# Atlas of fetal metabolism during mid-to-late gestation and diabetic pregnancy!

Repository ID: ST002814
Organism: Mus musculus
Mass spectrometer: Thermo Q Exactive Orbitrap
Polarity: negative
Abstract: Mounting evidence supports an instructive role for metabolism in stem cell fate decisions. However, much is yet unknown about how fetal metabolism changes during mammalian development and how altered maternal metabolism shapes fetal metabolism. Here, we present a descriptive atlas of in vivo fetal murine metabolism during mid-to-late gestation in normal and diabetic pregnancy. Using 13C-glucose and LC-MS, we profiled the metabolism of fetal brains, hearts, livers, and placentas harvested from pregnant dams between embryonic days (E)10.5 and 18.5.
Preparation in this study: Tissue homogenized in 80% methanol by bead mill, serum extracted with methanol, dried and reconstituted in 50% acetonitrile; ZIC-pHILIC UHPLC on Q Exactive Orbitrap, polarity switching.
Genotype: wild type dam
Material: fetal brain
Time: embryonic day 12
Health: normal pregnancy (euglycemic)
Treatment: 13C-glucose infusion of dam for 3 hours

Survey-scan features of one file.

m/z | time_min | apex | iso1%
145.0603 | 5.83 | 3.2e4 | -
225.0541 | 5.83 | 3.0e4 | -
154.0470 | 5.83 | 2.9e4 | -
283.0774 | 5.83 | 2.7e4 | -
196.0275 | 5.83 | 2.4e4 | -
292.0463 | 5.83 | 2.1e4 | -
238.0297 | 5.83 | 1.7e4 | -
205.0815 | 5.83 | 1.6e4 | -
275.9342 | 5.83 | 1.5e4 | -
212.0221 | 5.89 | 1.3e5 | -
300.0383 | 5.89 | 1.1e5 | -
131.0447 | 5.89 | 1.1e5 | -
88.0388 | 5.89 | 9.3e4 | -
187.1073 | 5.89 | 8.5e4 | -
114.0409 | 5.89 | 7.9e4 | -
154.9458 | 5.89 | 7.6e4 | -
413.1349 | 5.89 | 7.3e4 | -
343.0620 | 5.89 | 3.8e4 | -
414.1504 | 5.89 | 3.8e4 | -
358.1066 | 5.89 | 3.8e4 | -
222.0428 | 5.89 | 3.6e4 | -
305.0104 | 5.89 | 3.4e4 | -
411.0882 | 5.89 | 3.3e4 | -
208.9335 | 5.89 | 3.2e4 | -
461.9754 | 5.89 | 2.9e4 | -
308.0118 | 5.89 | 2.6e4 | -
114.0578 | 5.89 | 2.5e4 | -
128.0086 | 5.89 | 2.4e4 | -
339.0924 | 5.89 | 2.3e4 | -
114.0599 | 5.89 | 2.2e4 | -
172.0452 | 5.89 | 1.9e4 | -
347.0265 | 5.89 | 1.8e4 | -
232.0639 | 5.89 | 1.8e4 | -
313.9300 | 5.89 | 1.8e4 | -
201.0866 | 5.89 | 1.8e4 | -
310.9008 | 5.89 | 1.7e4 | -
253.0303 | 5.89 | 1.6e4 | -
217.0707 | 5.89 | 1.5e4 | -
252.1079 | 5.94 | 1.6e5 | -
242.0399 | 5.94 | 1.1e5 | -
405.1029 | 5.94 | 9.3e4 | 24
235.9525 | 5.94 | 8.5e4 | -
361.1392 | 5.94 | 8.3e4 | -
594.2081 | 5.94 | 8.2e4 | -
277.0853 | 5.94 | 7.5e4 | -
336.8972 | 5.94 | 5.7e4 | 27
182.9958 | 5.94 | 5.0e4 | -
166.0165 | 5.94 | 4.7e4 | -
180.1294 | 5.94 | 4.7e4 | -
586.1765 | 5.94 | 4.6e4 | -
180.0375 | 5.94 | 4.5e4 | -
218.0212 | 5.94 | 4.5e4 | -
135.0223 | 5.94 | 4.4e4 | -
117.0646 | 5.94 | 4.3e4 | -
297.1445 | 5.94 | 4.1e4 | -
432.0076 | 5.94 | 4.0e4 | -
317.1104 | 5.94 | 3.6e4 | -
406.9008 | 5.94 | 2.9e4 | -
162.0392 | 5.94 | 2.8e4 | -
473.1190 | 5.94 | 2.7e4 | -
223.0712 | 5.94 | 2.6e4 | -
312.1191 | 5.94 | 2.5e4 | -
276.0535 | 5.94 | 2.5e4 | -
258.0139 | 5.94 | 2.5e4 | -
272.0603 | 5.94 | 2.4e4 | -
427.0847 | 5.94 | 2.1e4 | -
115.0515 | 5.94 | 2.1e4 | -
283.0289 | 5.94 | 2.0e4 | -
255.0177 | 5.94 | 2.0e4 | -
229.0705 | 5.94 | 1.7e4 | -
369.1095 | 5.94 | 1.7e4 | -
236.0231 | 5.94 | 1.7e4 | -
335.9009 | 5.94 | 1.6e4 | -
334.9902 | 5.99 | 2.2e5 | 12
308.9940 | 5.99 | 2.1e5 | -
239.0025 | 5.99 | 1.8e5 | -
348.0858 | 5.99 | 1.7e5 | 19
316.9795 | 5.99 | 1.4e5 | -
399.0950 | 5.99 | 1.1e5 | -
372.0923 | 5.99 | 1.1e5 | 19
182.9547 | 5.99 | 9.3e4 | -
182.9379 | 5.99 | 8.4e4 | -
114.0419 | 5.99 | 7.2e4 | -
135.0223 | 5.99 | 6.0e4 | -
114.0689 | 5.99 | 5.7e4 | -
114.0504 | 5.99 | 5.1e4 | -
333.9938 | 5.99 | 5.1e4 | -
167.0116 | 5.99 | 4.6e4 | -
238.0062 | 5.99 | 4.6e4 | -
137.9851 | 5.99 | 4.2e4 | -
163.0385 | 5.99 | 4.1e4 | -
315.9834 | 5.99 | 3.7e4 | -
282.0833 | 5.99 | 3.5e4 | -
229.0469 | 5.99 | 3.4e4 | -
333.0113 | 5.99 | 3.2e4 | -
369.0972 | 5.99 | 2.9e4 | -
332.1339 | 5.99 | 2.8e4 | -
184.9345 | 5.99 | 2.6e4 | -
401.1549 | 5.99 | 2.4e4 | -
394.9563 | 5.99 | 2.2e4 | -
